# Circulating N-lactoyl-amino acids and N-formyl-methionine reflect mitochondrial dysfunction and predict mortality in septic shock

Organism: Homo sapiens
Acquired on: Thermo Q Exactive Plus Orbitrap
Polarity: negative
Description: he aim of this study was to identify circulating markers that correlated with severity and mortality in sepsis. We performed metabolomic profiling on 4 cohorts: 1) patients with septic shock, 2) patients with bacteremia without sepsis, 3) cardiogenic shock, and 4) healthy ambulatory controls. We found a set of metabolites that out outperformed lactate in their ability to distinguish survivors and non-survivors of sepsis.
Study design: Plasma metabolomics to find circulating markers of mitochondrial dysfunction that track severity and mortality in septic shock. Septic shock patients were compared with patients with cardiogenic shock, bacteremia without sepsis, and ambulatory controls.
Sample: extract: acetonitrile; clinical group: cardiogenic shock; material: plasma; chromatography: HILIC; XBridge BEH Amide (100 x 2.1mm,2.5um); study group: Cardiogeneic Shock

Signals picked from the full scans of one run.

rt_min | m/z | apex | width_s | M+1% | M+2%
1.69 | 77.015 | 4.0e4 | 14 | - | -
1.71 | 624.389 | 5.1e5 | 7 | 31 | -
1.71 | 524.279 | 4.8e5 | 6 | 32 | -
1.71 | 568.363 | 4.1e5 | 6 | 32 | -
1.71 | 449.255 | 3.2e5 | 5 | 27 | -
1.71 | 583.338 | 2.7e5 | 7 | - | -
1.71 | 504.309 | 2.6e5 | 6 | 24 | -
1.71 | 87.009 | 2.4e5 | 18 | - | -
1.71 | 648.389 | 2.1e5 | 5 | 27 | -
1.71 | 506.325 | 1.6e5 | 5 | - | -
1.71 | 526.295 | 1.6e5 | 5 | - | -
1.71 | 409.236 | 1.5e5 | 6 | 18 | -
1.71 | 566.347 | 1.4e5 | 6 | - | -
1.71 | 512.250 | 1.3e5 | 4 | - | -
1.71 | 564.331 | 1.2e5 | 5 | - | -
1.71 | 566.385 | 1.0e5 | 5 | - | -
1.71 | 78.959 | 6.4e4 | 5 | - | -
1.71 | 528.311 | 6.4e4 | 5 | - | -
1.71 | 129.039 | 6.1e4 | 14 | - | -
1.71 | 435.252 | 4.7e4 | 6 | - | -
1.71 | 171.020 | 4.4e4 | 31 | - | -
1.71 | 129.069 | 4.0e4 | 8 | - | -
1.73 | 556.326 | 5.7e5 | 6 | - | -
1.73 | 540.331 | 5.1e5 | 7 | 28 | -
1.73 | 581.321 | 4.8e5 | 7 | 21 | -
1.73 | 540.366 | 1.2e5 | 6 | - | -
1.73 | 576.332 | 1.1e5 | 5 | - | -
1.73 | 502.296 | 9.5e4 | 6 | - | -
1.73 | 530.301 | 8.4e4 | 6 | - | -
1.73 | 138.589 | 6.3e4 | 5 | - | -
1.73 | 636.351 | 4.6e4 | 6 | - | -
1.75 | 552.331 | 6.2e5 | 7 | 37 | -
1.75 | 535.316 | 9.4e4 | 6 | - | -
1.77 | 114.020 | 4.9e5 | 6 | - | -
1.77 | 129.062 | 3.3e5 | 7 | - | -
1.77 | 113.036 | 1.6e5 | 17 | - | -
1.77 | 177.041 | 6.6e4 | 16 | - | -
1.77 | 209.046 | 3.9e4 | 25 | - | -
1.79 | 452.279 | 5.6e5 | 7 | 22 | 6
1.79 | 526.315 | 2.4e5 | 7 | 26 | -
1.79 | 191.056 | 1.0e5 | 12 | - | -
1.79 | 161.914 | 1.0e5 | 12 | - | -
1.79 | 819.552 | 7.4e4 | 14 | 53 | -
1.79 | 821.567 | 4.8e4 | 14 | - | -
1.79 | 847.583 | 4.3e4 | 12 | - | -
1.79 | 529.291 | 4.2e4 | 5 | - | -
1.79 | 642.300 | 3.9e4 | 6 | - | -
1.79 | 124.028 | 3.7e4 | 12 | - | -
1.79 | 143.991 | 3.4e4 | 14 | - | -
1.81 | 129.105 | 2.4e5 | 8 | - | -
1.81 | 129.008 | 2.3e5 | 12 | - | -
1.81 | 214.034 | 8.7e4 | 7 | - | -
1.81 | 281.101 | 6.2e4 | 7 | - | -
1.81 | 200.093 | 4.1e4 | 22 | - | -
1.81 | 263.023 | 3.2e4 | 10 | - | -
1.83 | 458.004 | 6.8e5 | 7 | 15 | 100
1.83 | 129.031 | 2.0e5 | 10 | - | -
1.83 | 885.551 | 1.8e5 | 7 | - | -
1.83 | 180.055 | 1.1e5 | 11 | - | -
1.83 | 162.940 | 8.8e4 | 10 | - | -
1.83 | 153.020 | 8.6e4 | 14 | - | -
1.83 | 525.071 | 5.3e4 | 5 | - | -
1.83 | 154.051 | 5.3e4 | 12 | - | -
1.83 | 169.018 | 5.0e4 | 13 | - | -
1.83 | 527.068 | 4.6e4 | 5 | - | -
1.83 | 887.560 | 4.5e4 | 8 | - | -
1.83 | 142.096 | 3.8e4 | 14 | - | -
1.83 | 499.293 | 3.7e4 | 6 | - | -
1.83 | 398.124 | 3.5e4 | 12 | - | -
1.83 | 521.349 | 3.3e4 | 7 | - | -
1.85 | 114.020 | 7.5e5 | 8 | 5 | -
1.85 | 394.057 | 5.2e5 | 10 | 10 | -
1.85 | 519.224 | 5.0e5 | 6 | 26 | -
1.85 | 461.997 | 2.1e5 | 7 | - | -
1.85 | 216.078 | 9.3e4 | 15 | - | -
1.85 | 149.061 | 7.4e4 | 24 | - | -
1.85 | 209.082 | 6.7e4 | 14 | - | -
1.85 | 203.129 | 5.0e4 | 13 | - | -
1.85 | 249.114 | 4.6e4 | 17 | - | -
1.85 | 122.036 | 3.4e4 | 16 | - | -
1.85 | 257.071 | 3.4e4 | 13 | - | -
1.85 | 861.550 | 3.3e4 | 8 | - | -
1.85 | 425.124 | 3.2e4 | 11 | - | -
1.87 | 117.030 | 2.5e5 | 12 | - | -
1.87 | 171.103 | 1.7e5 | 31 | - | -
1.87 | 274.080 | 1.4e5 | 12 | - | -
1.87 | 164.036 | 8.0e4 | 15 | - | -
1.87 | 172.088 | 7.5e4 | 15 | - | -
1.87 | 101.981 | 5.9e4 | 11 | - | -
1.87 | 268.998 | 5.5e4 | 13 | - | -
1.87 | 115.035 | 5.4e4 | 7 | - | -
1.87 | 167.046 | 3.9e4 | 11 | - | -
1.87 | 191.072 | 3.8e4 | 12 | - | -
1.89 | 134.895 | 4.3e5 | 11 | - | -
1.89 | 136.892 | 1.3e5 | 10 | - | -
1.89 | 331.061 | 1.3e5 | 10 | - | -
1.89 | 156.013 | 8.8e4 | 113 | - | -
1.89 | 213.044 | 7.1e4 | 11 | - | -
1.89 | 132.868 | 5.1e4 | 10 | - | -
1.89 | 135.895 | 4.7e4 | 10 | - | -
1.89 | 123.057 | 4.1e4 | 26 | - | -
1.89 | 369.035 | 3.4e4 | 6 | - | -
1.91 | 133.992 | 1.8e5 | 12 | - | -
1.91 | 113.097 | 1.4e5 | 16 | - | -
1.91 | 432.981 | 1.1e5 | 9 | - | -
1.91 | 430.984 | 9.8e4 | 9 | - | -
1.91 | 183.066 | 8.3e4 | 17 | - | -
1.91 | 127.001 | 6.1e4 | 15 | - | -
1.91 | 434.979 | 5.7e4 | 9 | - | -
1.91 | 199.019 | 4.7e4 | 9 | - | -
1.91 | 538.353 | 4.3e4 | 16 | - | -
1.91 | 187.098 | 4.1e4 | 16 | - | -
1.91 | 223.996 | 4.0e4 | 17 | - | -
1.91 | 83.037 | 3.4e4 | 9 | - | -
1.93 | 94.981 | 3.8e5 | 13 | - | -
1.93 | 188.072 | 1.8e5 | 17 | - | -
1.93 | 197.043 | 9.9e4 | 11 | - | -
1.93 | 367.038 | 9.2e4 | 7 | - | -
1.93 | 153.056 | 6.4e4 | 20 | - | -
1.93 | 168.981 | 4.8e4 | 14 | - | -
1.93 | 213.018 | 4.4e4 | 9 | - | -
1.93 | 133.051 | 4.0e4 | 9 | - | -
1.93 | 263.150 | 3.8e4 | 7 | - | -
1.93 | 123.045 | 3.2e4 | 19 | - | -
1.95 | 156.991 | 3.1e5 | 43 | - | -
1.95 | 242.177 | 3.1e5 | 13 | 15 | -
1.95 | 451.307 | 2.5e5 | 25 | - | -
1.95 | 145.087 | 1.9e5 | 13 | - | -
1.95 | 227.129 | 1.3e5 | 14 | - | -
1.95 | 584.358 | 9.2e4 | 10 | - | -
1.95 | 172.958 | 8.6e4 | 11 | - | -
1.95 | 582.341 | 7.6e4 | 10 | - | -
1.95 | 284.113 | 7.5e4 | 16 | - | -
1.95 | 160.041 | 7.0e4 | 13 | - | -
1.95 | 99.007 | 7.0e4 | 13 | - | -
1.95 | 171.057 | 6.7e4 | 24 | - | -
1.95 | 76.970 | 6.5e4 | 13 | - | -
1.95 | 271.094 | 3.9e4 | 6 | - | -
1.95 | 187.061 | 3.9e4 | 10 | - | -
1.95 | 175.098 | 3.3e4 | 9 | - | -
1.97 | 80.917 | 1.8e5 | 6 | - | -
1.97 | 200.130 | 1.7e5 | 10 | - | -
1.97 | 179.035 | 1.4e5 | 19 | - | -
1.97 | 116.929 | 1.3e5 | 12 | - | -
1.97 | 434.292 | 9.0e4 | 24 | 27 | -
1.97 | 167.071 | 7.8e4 | 22 | - | -
1.97 | 610.373 | 6.9e4 | 10 | 34 | -
1.97 | 127.077 | 5.4e4 | 45 | - | -
1.97 | 186.077 | 4.8e4 | 12 | - | -
1.97 | 211.062 | 4.7e4 | 19 | - | -
1.97 | 171.067 | 3.9e4 | 11 | - | -
1.97 | 158.082 | 3.9e4 | 9 | - | -
1.97 | 155.034 | 3.9e4 | 23 | - | -
1.97 | 187.007 | 3.7e4 | 15 | - | -
1.99 | 165.056 | 6.3e5 | 8 | 11 | -
1.99 | 93.035 | 4.7e5 | 21 | - | -
1.99 | 125.036 | 6.8e4 | 13 | - | -
1.99 | 147.045 | 4.8e4 | 5 | - | -
1.99 | 102.020 | 4.3e4 | 24 | - | -
1.99 | 111.045 | 4.0e4 | 29 | - | -
1.99 | 132.997 | 3.7e4 | 6 | - | -
1.99 | 96.970 | 3.4e4 | 9 | - | -
2.01 | 173.046 | 2.2e5 | 11 | - | -
2.01 | 452.311 | 7.2e4 | 18 | - | -
2.01 | 115.000 | 4.4e4 | 12 | - | -
2.03 | 476.932 | 2.6e5 | 5 | - | -
2.03 | 291.010 | 2.3e5 | 11 | - | -
2.03 | 233.067 | 2.3e5 | 12 | - | -
2.03 | 410.987 | 1.9e5 | 5 | - | -
2.03 | 412.985 | 1.9e5 | 5 | - | -
2.03 | 478.929 | 1.8e5 | 5 | - | -
2.03 | 207.067 | 1.5e5 | 24 | - | -
2.03 | 80.940 | 1.1e5 | 11 | - | -
2.03 | 474.934 | 1.1e5 | 5 | - | -
2.03 | 351.020 | 9.1e4 | 7 | - | -
2.03 | 139.040 | 6.2e4 | 21 | - | -
2.05 | 252.972 | 1.9e5 | 11 | - | -
2.05 | 293.008 | 1.9e5 | 21 | - | -
2.05 | 299.955 | 1.5e5 | 11 | - | -
2.05 | 220.976 | 1.5e5 | 18 | - | -
2.05 | 417.053 | 9.5e4 | 20 | - | -
2.05 | 331.131 | 9.4e4 | 8 | - | -
2.05 | 353.018 | 7.9e4 | 7 | - | -
2.05 | 136.991 | 5.5e4 | 11 | - | -
2.05 | 141.056 | 5.5e4 | 23 | - | -
2.05 | 386.028 | 3.9e4 | 21 | - | -
2.07 | 885.551 | 3.7e5 | 8 | 49 | 23
2.07 | 150.023 | 1.2e5 | 15 | - | -
2.07 | 295.808 | 7.0e4 | 139 | - | -
2.07 | 376.731 | 6.6e4 | 18 | - | -
2.07 | 300.684 | 6.5e4 | 18 | - | -
2.07 | 239.093 | 4.7e4 | 23 | - | -
2.07 | 838.480 | 4.3e4 | 13 | - | -
2.09 | 599.151 | 5.9e5 | 9 | 26 | 96
2.09 | 80.924 | 1.5e5 | 12 | - | -
2.09 | 301.953 | 1.2e5 | 12 | - | -
2.09 | 176.850 | 1.1e5 | 25 | - | -
2.09 | 264.921 | 1.1e5 | 19 | - | -
2.09 | 351.996 | 1.0e5 | 11 | - | -
2.09 | 663.166 | 8.2e4 | 18 | - | -
2.09 | 661.168 | 8.2e4 | 18 | - | -
2.09 | 224.963 | 7.4e4 | 9 | - | -
2.09 | 857.519 | 6.3e4 | 9 | - | -
2.09 | 349.998 | 6.2e4 | 8 | - | -
2.09 | 191.886 | 6.1e4 | 15 | - | -
2.09 | 353.994 | 5.8e4 | 9 | - | -
2.09 | 258.983 | 4.9e4 | 22 | - | -
2.09 | 182.908 | 4.4e4 | 15 | - | -
2.09 | 345.000 | 3.9e4 | 18 | - | -
2.11 | 189.982 | 2.7e5 | 16 | - | -
2.11 | 254.970 | 1.8e5 | 12 | - | -
2.11 | 413.055 | 1.6e5 | 21 | - | -
2.11 | 298.687 | 1.4e5 | 15 | - | -
2.11 | 114.986 | 1.4e5 | 19 | - | -
2.11 | 222.765 | 8.1e4 | 27 | - | -
2.11 | 272.069 | 7.1e4 | 12 | - | -
2.11 | 253.884 | 5.4e4 | 11 | - | -
2.11 | 340.006 | 4.9e4 | 13 | - | -
2.11 | 167.852 | 4.8e4 | 32 | - | -
2.11 | 199.007 | 4.7e4 | 11 | - | -
2.11 | 427.080 | 3.9e4 | 7 | - | -
2.11 | 323.044 | 3.4e4 | 5 | - | -
2.13 | 115.004 | 5.4e5 | 12 | - | -
2.13 | 254.882 | 4.6e5 | 13 | - | -
2.13 | 80.909 | 2.5e5 | 6 | - | -
2.13 | 296.689 | 1.4e5 | 16 | - | -
2.13 | 261.792 | 1.3e5 | 12 | - | -
2.13 | 160.836 | 1.2e5 | 13 | - | -
2.13 | 242.970 | 9.9e4 | 9 | - | -
2.13 | 160.850 | 8.7e4 | 13 | - | -
2.13 | 324.101 | 8.1e4 | 11 | - | -
2.13 | 160.911 | 7.9e4 | 12 | - | -
2.13 | 427.098 | 7.0e4 | 19 | - | -
2.13 | 182.817 | 6.8e4 | 9 | - | -
2.13 | 141.923 | 6.1e4 | 20 | - | -
2.13 | 380.727 | 5.8e4 | 18 | - | -
2.13 | 135.030 | 5.2e4 | 9 | - | -
2.13 | 206.013 | 5.0e4 | 8 | - | -
2.13 | 176.905 | 4.9e4 | 19 | - | -
2.13 | 567.679 | 4.6e4 | 11 | - | -
2.13 | 182.744 | 4.1e4 | 14 | - | -
2.13 | 177.791 | 3.7e4 | 9 | - | -
2.13 | 73.017 | 3.5e4 | 15 | - | -
2.15 | 80.920 | 5.1e5 | 12 | - | -
2.15 | 80.926 | 2.2e5 | 12 | - | -
2.15 | 181.843 | 1.9e5 | 28 | - | -
2.15 | 512.269 | 1.2e5 | 31 | 42 | -
2.15 | 864.531 | 1.1e5 | 11 | - | -
2.15 | 162.920 | 1.0e5 | 18 | - | -
2.15 | 861.550 | 9.9e4 | 15 | - | -
2.15 | 666.630 | 8.8e4 | 12 | 61 | -
2.15 | 429.096 | 6.6e4 | 19 | - | -
2.15 | 322.103 | 6.2e4 | 12 | - | -
2.15 | 229.072 | 6.1e4 | 15 | - | -
2.15 | 442.054 | 5.9e4 | 32 | - | -
2.15 | 270.071 | 5.4e4 | 11 | - | -
2.15 | 226.961 | 5.1e4 | 9 | - | -
2.15 | 346.015 | 4.2e4 | 20 | - | -
2.17 | 373.773 | 6.4e5 | 13 | - | -
2.17 | 278.819 | 6.0e5 | 13 | - | -
2.17 | 72.993 | 4.8e5 | 13 | - | -
2.17 | 337.005 | 4.6e5 | 14 | 15 | 100
2.17 | 80.914 | 4.4e5 | 12 | - | -
2.17 | 257.796 | 3.9e5 | 13 | - | -
2.17 | 259.794 | 3.6e5 | 13 | - | -
2.17 | 80.906 | 2.4e5 | 7 | - | -
2.17 | 80.908 | 2.0e5 | 9 | - | -
2.17 | 228.954 | 1.6e5 | 11 | - | -
2.17 | 255.798 | 1.3e5 | 12 | - | -
2.17 | 377.769 | 1.2e5 | 11 | - | -
2.17 | 959.486 | 1.0e5 | 8 | - | -
2.17 | 668.628 | 9.9e4 | 13 | - | -
2.17 | 765.580 | 9.7e4 | 12 | - | -
2.17 | 763.583 | 9.2e4 | 13 | - | -
2.17 | 205.901 | 8.7e4 | 16 | - | -
2.17 | 470.726 | 8.5e4 | 11 | - | -
2.17 | 525.282 | 8.0e4 | 19 | - | -
2.17 | 866.527 | 7.6e4 | 13 | - | -
2.17 | 174.907 | 7.2e4 | 16 | - | -
2.17 | 963.481 | 6.3e4 | 7 | - | -
2.17 | 294.932 | 5.7e4 | 9 | - | -
2.17 | 346.107 | 5.6e4 | 15 | - | -
2.17 | 558.221 | 5.6e4 | 9 | - | -
2.17 | 302.682 | 4.9e4 | 16 | - | -
2.17 | 468.728 | 4.9e4 | 7 | 69 | -
2.17 | 320.984 | 4.8e4 | 20 | - | -
2.17 | 301.684 | 4.7e4 | 25 | - | -
2.19 | 272.825 | 6.4e5 | 12 | - | -
2.19 | 80.893 | 5.8e5 | 4 | - | -
2.19 | 78.896 | 5.0e5 | 4 | - | -
2.19 | 371.775 | 4.2e5 | 12 | - | -
2.19 | 375.771 | 4.1e5 | 13 | - | -
2.19 | 80.921 | 3.0e5 | 9 | - | -
2.19 | 196.801 | 2.2e5 | 19 | - | -
2.19 | 200.797 | 2.0e5 | 20 | - | -
2.19 | 78.928 | 1.5e5 | 16 | - | -
2.19 | 226.956 | 1.3e5 | 12 | - | -
2.19 | 369.778 | 1.2e5 | 11 | - | -
2.19 | 378.729 | 7.5e4 | 16 | - | -
2.19 | 294.690 | 7.5e4 | 16 | - | -
2.19 | 658.175 | 6.8e4 | 14 | - | -
2.19 | 767.578 | 6.7e4 | 11 | - | -
2.19 | 169.850 | 6.7e4 | 30 | - | -
2.19 | 358.856 | 6.4e4 | 8 | - | -
2.19 | 373.103 | 5.5e4 | 16 | - | -
2.19 | 836.482 | 5.4e4 | 14 | - | -
2.19 | 833.520 | 5.2e4 | 11 | - | -
2.19 | 965.478 | 4.1e4 | 6 | - | -
2.21 | 220.894 | 5.6e5 | 19 | - | -
2.21 | 216.898 | 5.5e5 | 19 | - | -
2.21 | 100.004 | 5.0e5 | 13 | - | -
2.21 | 480.310 | 4.2e5 | 27 | - | -
2.21 | 622.252 | 2.5e5 | 16 | 28 | 82
2.21 | 232.976 | 2.0e5 | 12 | - | -
2.21 | 230.978 | 2.0e5 | 12 | - | -
2.21 | 510.253 | 1.7e5 | 12 | 49 | -
2.21 | 131.071 | 1.7e5 | 4 | - | -
2.21 | 532.183 | 1.7e5 | 20 | - | -
2.21 | 501.282 | 1.5e5 | 21 | - | -
2.21 | 78.924 | 1.4e5 | 12 | - | -
2.21 | 160.922 | 1.1e5 | 12 | - | -
2.21 | 860.535 | 1.1e5 | 12 | - | -
2.21 | 862.534 | 8.2e4 | 12 | - | -
2.21 | 961.483 | 7.7e4 | 8 | - | -
2.21 | 158.939 | 7.4e4 | 12 | - | -
2.21 | 303.682 | 7.0e4 | 29 | - | -
2.21 | 472.724 | 6.7e4 | 14 | - | -
2.21 | 654.179 | 6.0e4 | 12 | - | -
2.21 | 330.862 | 6.0e4 | 12 | - | -
2.21 | 240.972 | 5.8e4 | 18 | - | -
2.21 | 218.046 | 5.7e4 | 11 | - | -
2.21 | 582.203 | 5.5e4 | 13 | - | -
2.21 | 279.778 | 5.1e4 | 13 | - | -
2.21 | 233.933 | 4.7e4 | 6 | - | -
2.21 | 388.026 | 4.6e4 | 8 | - | -
2.21 | 200.987 | 4.3e4 | 19 | - | -
2.21 | 165.933 | 4.2e4 | 18 | - | -
2.21 | 615.128 | 3.8e4 | 8 | - | -
2.23 | 604.282 | 7.1e5 | 16 | 33 | 7
2.23 | 602.284 | 5.9e5 | 16 | 30 | -
2.23 | 600.269 | 5.1e5 | 18 | 26 | 87
2.23 | 252.884 | 4.2e5 | 14 | - | -
2.23 | 572.236 | 1.4e5 | 14 | - | -
2.23 | 266.919 | 1.1e5 | 19 | - | -
2.23 | 656.176 | 1.1e5 | 18 | - | -
2.23 | 192.944 | 8.3e4 | 20 | - | -
2.23 | 585.332 | 8.2e4 | 28 | - | -
2.23 | 179.930 | 7.5e4 | 9 | - | -
2.23 | 569.677 | 7.1e4 | 8 | - | -
2.23 | 160.775 | 6.6e4 | 14 | - | -
2.23 | 506.325 | 6.3e4 | 19 | - | -
2.23 | 332.860 | 6.2e4 | 12 | - | -
2.23 | 558.203 | 6.0e4 | 9 | - | -
2.23 | 548.219 | 5.8e4 | 7 | - | -
2.23 | 738.198 | 5.5e4 | 15 | - | -
2.23 | 590.266 | 5.3e4 | 16 | - | -
2.23 | 546.220 | 5.1e4 | 12 | - | -
2.23 | 285.126 | 4.7e4 | 7 | - | -
2.23 | 375.100 | 4.7e4 | 20 | - | -
2.23 | 181.928 | 4.6e4 | 12 | - | -
2.23 | 343.086 | 4.4e4 | 7 | - | -
2.23 | 306.679 | 4.1e4 | 15 | - | -
2.25 | 336.128 | 4.3e5 | 14 | 18 | -
2.25 | 254.623 | 3.5e5 | 18 | 52 | -
2.25 | 565.363 | 2.2e5 | 30 | 34 | -
2.25 | 524.279 | 1.7e5 | 25 | - | -
2.25 | 78.925 | 1.1e5 | 13 | - | -
2.25 | 291.084 | 9.7e4 | 16 | - | -
2.25 | 169.051 | 7.2e4 | 32 | - | -
2.25 | 275.970 | 7.0e4 | 18 | - | -
2.25 | 430.078 | 5.3e4 | 16 | - | -
2.25 | 588.267 | 5.0e4 | 14 | - | -
2.25 | 580.205 | 4.7e4 | 18 | - | -
2.25 | 476.085 | 4.3e4 | 8 | - | -
2.25 | 736.200 | 4.2e4 | 16 | - | -
2.27 | 529.181 | 6.4e5 | 19 | 28 | 95
2.27 | 198.799 | 4.0e5 | 20 | - | -
2.27 | 211.073 | 1.9e5 | 13 | - | -
2.27 | 528.216 | 1.8e5 | 9 | - | -
2.27 | 194.046 | 1.8e5 | 25 | - | -
2.27 | 140.986 | 1.0e5 | 12 | - | -
2.27 | 190.946 | 8.9e4 | 19 | - | -
2.27 | 78.930 | 8.7e4 | 9 | - | -
2.27 | 201.991 | 7.6e4 | 18 | - | -
2.27 | 556.205 | 7.0e4 | 18 | - | -
2.27 | 526.295 | 6.5e4 | 22 | - | -
2.27 | 560.237 | 6.4e4 | 13 | - | -
2.27 | 273.972 | 5.8e4 | 18 | - | -
2.27 | 626.266 | 5.7e4 | 14 | - | -
2.27 | 423.067 | 4.3e4 | 14 | - | -
2.27 | 203.903 | 4.1e4 | 6 | - | -
2.27 | 314.991 | 3.5e4 | 11 | - | -
2.27 | 339.028 | 3.4e4 | 8 | - | -
2.29 | 246.966 | 5.2e5 | 9 | - | -
2.29 | 244.968 | 5.0e5 | 11 | - | -
2.29 | 151.051 | 3.0e5 | 14 | - | -
2.29 | 563.348 | 2.2e5 | 28 | 38 | -
2.29 | 481.313 | 1.6e5 | 18 | - | -
2.29 | 449.255 | 1.5e5 | 13 | 42 | -
2.29 | 526.218 | 1.4e5 | 13 | 34 | -
